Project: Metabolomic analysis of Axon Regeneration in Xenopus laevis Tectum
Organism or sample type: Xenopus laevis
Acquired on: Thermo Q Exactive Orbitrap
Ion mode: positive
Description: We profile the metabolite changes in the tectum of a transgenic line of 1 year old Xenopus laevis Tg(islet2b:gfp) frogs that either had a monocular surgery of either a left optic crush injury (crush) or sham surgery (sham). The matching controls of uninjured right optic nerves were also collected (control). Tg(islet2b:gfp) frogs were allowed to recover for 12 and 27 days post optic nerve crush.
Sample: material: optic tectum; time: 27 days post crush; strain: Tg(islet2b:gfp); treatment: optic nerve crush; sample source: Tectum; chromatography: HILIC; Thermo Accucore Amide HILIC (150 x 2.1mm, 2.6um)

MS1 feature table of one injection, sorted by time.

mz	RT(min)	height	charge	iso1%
371.0913	0.48	9.6e4	1	33
368.3513	0.48	9.5e4	1	23
444.3306	0.48	9.5e4	1	22
708.4874	0.48	8.8e4	1	38
368.4240	0.48	8.8e4	1	25
212.1487	0.48	8.8e4	-	-
279.0833	0.48	8.7e4	-	-
729.4167	0.48	8.6e4	1	38
330.3146	0.48	8.6e4	1	26
348.3251	0.48	8.6e4	-	-
478.2918	0.48	8.3e4	1	26
541.2608	0.48	8.0e4	1	22
141.1383	0.48	7.9e4	-	-
763.3777	0.48	7.8e4	1	60
520.3314	0.48	7.7e4	-	-
129.1385	0.48	7.7e4	-	-
122.0964	0.48	7.7e4	-	-
90.9770	0.48	7.6e4	-	-
499.2210	0.48	7.4e4	-	-
581.3643	0.48	7.4e4	1	38
571.2993	0.48	7.4e4	1	40
285.3273	0.48	7.2e4	-	-
742.4483	0.48	7.1e4	1	66
270.3147	0.48	7.0e4	-	-
374.3406	0.48	6.9e4	-	-
481.2606	0.48	6.8e4	-	-
91.0545	0.48	6.8e4	-	-
302.2835	0.48	6.8e4	-	-
472.3619	0.48	6.3e4	1	28
465.2600	0.48	6.3e4	1	28
160.1328	0.48	6.3e4	-	-
338.2600	0.48	6.2e4	-	-
106.0653	0.48	6.2e4	-	-
182.1899	0.48	6.2e4	-	-
615.3255	0.48	6.1e4	1	38
585.2867	0.48	6.1e4	-	-
280.2992	0.48	6.1e4	-	-
84.0642	0.48	6.0e4	-	-
625.3906	0.48	6.0e4	-	-
146.9800	0.48	5.8e4	-	-
251.1846	0.48	5.8e4	-	-
90.0917	0.48	5.6e4	-	-
786.4751	0.48	5.6e4	1	38
254.2835	0.48	5.6e4	-	-
506.3230	0.48	5.4e4	-	-
279.0924	0.57	4.0e5	-	-
352.1812	0.57	2.0e5	1	23
83.0608	0.64	3.4e5	-	-
69.0453	0.66	6.7e4	-	-
205.0788	0.71	6.0e5	-	-
432.2367	0.74	3.7e5	1	23
453.1659	0.74	3.3e5	1	30
460.2677	0.74	2.4e5	1	34
437.1920	0.74	1.8e5	1	28
487.3590	0.74	1.5e5	-	-
516.2938	0.74	1.4e5	-	-
443.3330	0.74	1.4e5	1	15
518.3092	0.74	1.3e5	1	28
459.3276	0.74	1.3e5	-	-
415.3014	0.74	1.2e5	-	-
299.1203	0.74	1.1e5	-	-
179.0633	0.74	1.1e5	-	-
429.3172	0.74	1.0e5	-	-
438.3774	0.74	1.0e5	-	-
503.3327	0.74	9.6e4	-	-
473.3433	0.74	9.4e4	-	-
526.4296	0.74	9.0e4	-	-
173.1069	0.74	8.8e4	-	-
473.2630	0.74	8.5e4	1	35
547.3588	0.74	7.8e4	-	-
454.3722	0.74	7.7e4	-	-
468.3881	0.74	7.0e4	-	-
401.2861	0.74	6.7e4	-	-
698.5333	0.74	6.3e4	-	-
475.3016	0.74	6.2e4	-	-
371.2754	0.74	5.9e4	-	-
431.2754	0.74	5.8e4	-	-
321.1300	0.76	6.5e5	1	19
409.1822	0.76	6.5e5	1	15
277.1133	0.76	6.3e5	1	18
155.1441	0.76	6.3e5	-	-
532.3827	0.76	6.3e5	1	34
228.2680	0.76	6.2e5	-	-
337.1453	0.76	6.1e5	1	15
324.1502	0.76	5.9e5	1	18
566.3439	0.76	5.8e5	1	33
610.3699	0.76	5.7e5	1	34
393.2847	0.76	5.5e5	1	21
326.3771	0.76	5.4e5	1	21
553.3121	0.76	5.3e5	1	28
708.5091	0.76	5.2e5	1	43
631.2991	0.76	5.2e5	1	33
116.1070	0.76	5.1e5	-	-
215.1248	0.76	5.1e5	-	-
432.2791	0.76	5.0e5	1	20
393.2082	0.76	5.0e5	1	13
620.4352	0.76	5.0e5	1	44
522.3177	0.76	4.9e5	1	29
139.1227	0.76	4.9e5	-	-
313.1976	0.76	4.8e5	1	15
318.2782	0.76	4.8e5	1	23
597.3382	0.76	4.6e5	1	43
444.3306	0.76	4.6e5	1	20
587.2730	0.76	4.5e5	1	29
664.4612	0.76	4.4e5	1	25
453.2082	0.76	4.3e5	1	17
641.3643	0.76	4.3e5	1	38
296.2938	0.76	4.3e5	1	19
132.0030	0.76	4.2e5	-	-
476.3052	0.76	4.2e5	1	20
119.1179	0.76	4.1e5	-	-
277.1041	0.76	4.1e5	-	-
153.1382	0.76	4.0e5	-	-
654.3959	0.76	4.0e5	1	40
312.2887	0.76	4.0e5	1	19
493.3121	0.76	3.9e5	1	22
208.1174	0.76	3.9e5	-	-
270.2784	0.76	3.8e5	-	-
449.2860	0.76	3.7e5	1	22
314.3043	0.76	3.7e5	1	18
340.3200	0.76	3.7e5	-	-
348.3250	0.76	3.6e5	1	23
331.2080	0.76	3.6e5	-	-
146.9800	0.76	3.6e5	-	-
233.0780	0.76	3.4e5	-	-
449.3473	0.76	3.4e5	-	-
675.3252	0.76	3.4e5	1	39
698.4221	0.76	3.4e5	1	38
95.0607	0.76	3.4e5	-	-
69.0453	0.76	3.3e5	-	-
141.1383	0.76	3.2e5	-	-
368.3512	0.76	3.2e5	1	20
308.2422	0.76	3.1e5	-	-
497.2343	0.76	3.1e5	1	24
509.2861	0.76	3.0e5	1	33
81.0452	0.76	2.9e5	-	-
483.2469	0.76	2.9e5	1	26
543.2470	0.76	2.9e5	1	42
527.2731	0.76	2.9e5	1	31
537.3382	0.76	2.9e5	1	31
736.5406	0.76	2.8e5	1	45
130.1588	0.76	2.7e5	-	-
371.0912	0.76	2.7e5	-	-
437.2344	0.76	2.7e5	-	-
242.2835	0.76	2.6e5	-	-
212.1487	0.76	2.6e5	-	-
195.1223	0.76	2.6e5	-	-
478.2916	0.76	2.6e5	1	29
302.2834	0.76	2.5e5	-	-
251.1846	0.76	2.5e5	-	-
685.3903	0.76	2.5e5	1	33
206.0822	0.76	2.5e5	-	-
719.3513	0.76	2.4e5	1	54
196.2055	0.76	2.4e5	-	-
520.3312	0.76	2.4e5	1	30
366.2910	0.76	2.4e5	-	-
123.0790	0.76	2.4e5	-	-
268.2110	0.76	2.4e5	-	-
173.0780	0.76	2.3e5	-	-
465.2599	0.76	2.3e5	-	-
541.2604	0.76	2.2e5	-	-
328.2319	0.76	2.2e5	-	-
330.3145	0.76	2.2e5	-	-
111.0917	0.76	2.2e5	-	-
100.1123	0.76	2.2e5	-	-
160.1328	0.76	2.2e5	-	-
368.4240	0.76	2.2e5	-	-
571.2990	0.76	2.1e5	-	-
91.0544	0.76	2.0e5	-	-
342.1007	0.76	2.0e5	-	-
499.2208	0.76	2.0e5	-	-
680.4784	0.76	2.0e5	1	49
129.1384	0.76	2.0e5	-	-
708.4868	0.76	2.0e5	1	42
193.1809	0.76	2.0e5	-	-
122.0963	0.76	2.0e5	-	-
405.2598	0.76	1.9e5	-	-
338.2598	0.76	1.9e5	-	-
182.1899	0.76	1.9e5	-	-
387.0860	0.76	1.9e5	-	-
729.4165	0.76	1.9e5	1	41
581.3643	0.76	1.9e5	1	36
240.1799	0.76	1.8e5	-	-
313.3201	0.76	1.8e5	-	-
742.4482	0.76	1.8e5	1	52
374.3405	0.76	1.8e5	-	-
90.9770	0.76	1.8e5	-	-
121.9743	0.76	1.8e5	-	-
81.9883	0.76	1.7e5	-	-
481.2605	0.76	1.7e5	-	-
127.1228	0.76	1.7e5	-	-
479.3576	0.76	1.7e5	1	36
285.3271	0.76	1.7e5	-	-
763.3772	0.76	1.7e5	1	50
158.1536	0.76	1.7e5	-	-
239.1482	0.76	1.7e5	-	-
399.2494	0.76	1.6e5	1	16
356.3148	0.76	1.6e5	-	-
108.0809	0.76	1.6e5	-	-
121.0162	0.76	1.6e5	-	-
398.2401	0.76	1.6e5	-	-
271.2737	0.76	1.6e5	-	-
156.0417	0.76	1.6e5	-	-
439.2208	0.76	1.6e5	-	-
272.2939	0.76	1.6e5	-	-
615.3252	0.76	1.5e5	1	15
280.2992	0.76	1.5e5	-	-
289.1403	0.76	1.5e5	-	-
659.5814	0.76	1.5e5	1	57
172.1691	0.76	1.5e5	-	-
114.1277	0.76	1.5e5	-	-
786.4740	0.76	1.5e5	-	-
270.3146	0.76	1.4e5	-	-
564.3574	0.76	1.4e5	-	-
101.1076	0.76	1.4e5	-	-
301.0743	0.76	1.4e5	-	-
425.2861	0.76	1.4e5	-	-
400.3045	0.76	1.4e5	-	-
429.3716	0.76	1.3e5	-	-
312.3615	0.76	1.3e5	-	-
140.0679	0.76	1.3e5	-	-
106.0653	0.76	1.3e5	-	-
174.1485	0.76	1.3e5	-	-
228.2316	0.76	1.3e5	-	-
946.7745	0.76	1.3e5	1	62
94.0654	0.76	1.3e5	-	-
391.1922	0.76	1.3e5	-	-
444.3072	0.76	1.3e5	-	-
285.2893	0.76	1.3e5	-	-
188.1640	0.76	1.3e5	-	-
405.0522	0.76	1.3e5	-	-
254.2834	0.76	1.3e5	-	-
370.3668	0.76	1.3e5	-	-
242.2471	0.76	1.2e5	-	-
669.4164	0.76	1.2e5	-	-
472.3618	0.76	1.2e5	-	-
299.3048	0.76	1.2e5	-	-
186.1848	0.76	1.2e5	-	-
461.3470	0.76	1.2e5	-	-
421.2331	0.76	1.2e5	-	-
71.0820	0.76	1.2e5	-	-
148.0965	0.76	1.2e5	-	-
214.2160	0.76	1.1e5	-	-
87.0921	0.76	1.1e5	-	-
625.3905	0.76	1.1e5	-	-
414.2140	0.76	1.1e5	-	-
585.2863	0.76	1.1e5	-	-
482.4036	0.76	1.1e5	-	-
150.1274	0.76	1.1e5	-	-
240.9664	0.76	1.1e5	-	-
807.4034	0.76	1.1e5	-	-
226.9508	0.76	1.0e5	-	-
659.3512	0.76	1.0e5	-	-
165.1382	0.76	1.0e5	-	-
479.0942	0.76	1.0e5	-	-
434.2654	0.76	1.0e5	-	-
483.1639	0.76	1.0e5	-	-
296.2423	0.76	1.0e5	-	-
117.1022	0.76	1.0e5	-	-
752.5137	0.76	1.0e5	-	-
477.3422	0.76	1.0e5	-	-
372.2582	0.76	1.0e5	-	-
506.3231	0.76	1.0e5	-	-
134.0960	0.76	9.9e4	-	-
148.1329	0.76	9.8e4	-	-
455.1947	0.76	9.7e4	-	-
210.1330	0.76	9.7e4	-	-
303.1406	0.76	9.7e4	-	-
525.2867	0.76	9.5e4	-	-
773.4423	0.76	9.5e4	1	24
394.3515	0.76	9.4e4	-	-
205.1906	0.76	9.4e4	-	-
82.0530	0.76	9.4e4	-	-
202.1796	0.76	9.3e4	-	-
277.0769	0.76	9.1e4	-	-
424.3618	0.76	9.0e4	-	-
136.1118	0.76	9.0e4	-	-
116.1434	0.76	8.9e4	-	-
97.0763	0.76	8.9e4	-	-
245.1098	0.76	8.8e4	-	-
169.1695	0.76	8.8e4	-	-
200.2003	0.76	8.7e4	-	-
328.3199	0.76	8.7e4	-	-
250.2007	0.76	8.7e4	-	-
501.2181	0.76	8.6e4	-	-
120.0807	0.76	8.6e4	-	-
363.1402	0.76	8.5e4	-	-
172.1327	0.76	8.5e4	-	-
155.1539	0.76	8.5e4	-	-
355.2808	0.76	8.5e4	-	-
317.0483	0.76	8.4e4	-	-
286.2731	0.76	8.3e4	-	-
721.5047	0.76	8.2e4	-	-
258.2782	0.76	8.0e4	-	-
326.2528	0.76	7.9e4	-	-
294.2784	0.76	7.6e4	-	-
340.2568	0.76	7.5e4	-	-
144.1380	0.76	7.5e4	-	-
399.3071	0.76	7.5e4	-	-
222.1693	0.76	7.4e4	-	-
368.2880	0.76	7.3e4	-	-
169.1331	0.76	7.3e4	-	-
380.3357	0.76	7.1e4	-	-
172.9793	0.76	7.0e4	-	-
713.4424	0.76	7.0e4	-	-
114.0662	0.76	7.0e4	-	-
629.3129	0.76	6.8e4	-	-
195.1487	0.76	6.7e4	-	-
207.0746	0.76	6.6e4	-	-
252.1434	0.76	6.4e4	-	-
414.3354	0.76	6.4e4	-	-
376.2581	0.76	6.4e4	-	-
299.1821	0.76	6.4e4	-	-
389.2497	0.76	6.4e4	-	-
556.4402	0.76	6.2e4	-	-
158.9635	0.76	6.2e4	-	-
219.0945	0.76	6.2e4	-	-
347.1665	0.76	6.1e4	-	-
452.3204	0.76	6.1e4	-	-
457.2755	0.76	6.0e4	-	-
573.2956	0.76	6.0e4	-	-
703.3769	0.76	5.8e4	-	-
259.1145	0.76	5.8e4	-	-
276.2679	0.76	5.7e4	-	-
366.3203	0.76	5.5e4	-	-
141.1019	0.76	5.5e4	-	-
181.1330	0.76	5.5e4	-	-
608.3832	0.76	5.5e4	-	-
428.3358	0.76	5.4e4	-	-
198.0971	0.80	4.7e5	-	-
658.4711	0.80	1.3e5	-	-
635.3747	0.80	1.3e5	1	34
430.2421	0.80	1.2e5	-	-
614.4452	0.80	9.7e4	-	-
679.4008	0.80	9.4e4	1	38
360.3615	0.97	6.1e5	1	30
432.2371	0.97	5.7e5	1	25
180.0586	0.97	5.6e5	-	-
217.1043	0.97	5.6e5	-	-
233.2008	0.97	5.4e5	1	16
261.1303	0.97	5.3e5	1	12
353.1445	0.97	5.2e5	1	27
453.1663	0.97	4.8e5	1	27
398.2405	0.97	4.5e5	1	20
273.1666	0.97	4.3e5	1	17
460.2681	0.97	4.3e5	1	23
365.1564	0.97	4.2e5	1	13
430.2426	0.97	4.1e5	1	20
144.9819	0.97	4.0e5	-	-
318.2915	0.97	4.0e5	1	18
349.1824	0.97	3.8e5	1	17
321.1303	0.97	3.8e5	-	-
179.0634	0.97	3.8e5	-	-
118.1227	0.97	3.7e5	-	-
421.3162	0.97	3.6e5	1	23
342.3359	0.97	3.5e5	1	21
702.4981	0.97	3.5e5	1	38
346.3096	0.97	3.3e5	1	30
409.1825	0.97	3.3e5	1	20
277.1134	0.97	3.2e5	1	21
118.0863	0.97	3.2e5	-	-
344.2271	0.97	3.2e5	1	14
723.4275	0.97	3.2e5	1	36
658.4720	0.97	3.1e5	1	30
679.4014	0.97	3.0e5	1	37
614.4460	0.97	2.9e5	1	33
300.2010	0.97	2.8e5	-	-
155.1442	0.97	2.8e5	-	-
437.1924	0.97	2.8e5	1	30
635.3753	0.97	2.8e5	1	31
388.2531	0.97	2.7e5	1	21
453.2086	0.97	2.6e5	1	19
203.1751	0.97	2.6e5	-	-
132.1018	0.97	2.6e5	-	-
299.1206	0.97	2.6e5	1	17
443.3333	0.97	2.5e5	1	17
393.2085	0.97	2.5e5	1	16
597.3385	0.97	2.5e5	1	34
119.1179	0.97	2.4e5	-	-
228.2682	0.97	2.4e5	-	-
399.2497	0.97	2.4e5	1	19
277.1043	0.97	2.3e5	-	-
132.0031	0.97	2.3e5	-	-
459.3280	0.97	2.3e5	1	28
318.2785	0.97	2.3e5	-	-
326.3773	0.97	2.3e5	1	20
173.1071	0.97	2.3e5	-	-
767.4538	0.97	2.2e5	1	41
153.1383	0.97	2.2e5	-	-
487.3594	0.97	2.1e5	-	-
116.1071	0.97	2.1e5	-	-
415.3020	0.97	2.1e5	1	23
125.1073	0.97	2.0e5	-	-
641.3647	0.97	2.0e5	1	31
219.0947	0.97	2.0e5	-	-
553.3124	0.97	2.0e5	1	39
790.5504	0.97	2.0e5	1	38
483.1643	0.97	1.9e5	1	30
587.2734	0.97	1.9e5	1	34
526.4302	0.97	1.9e5	1	24
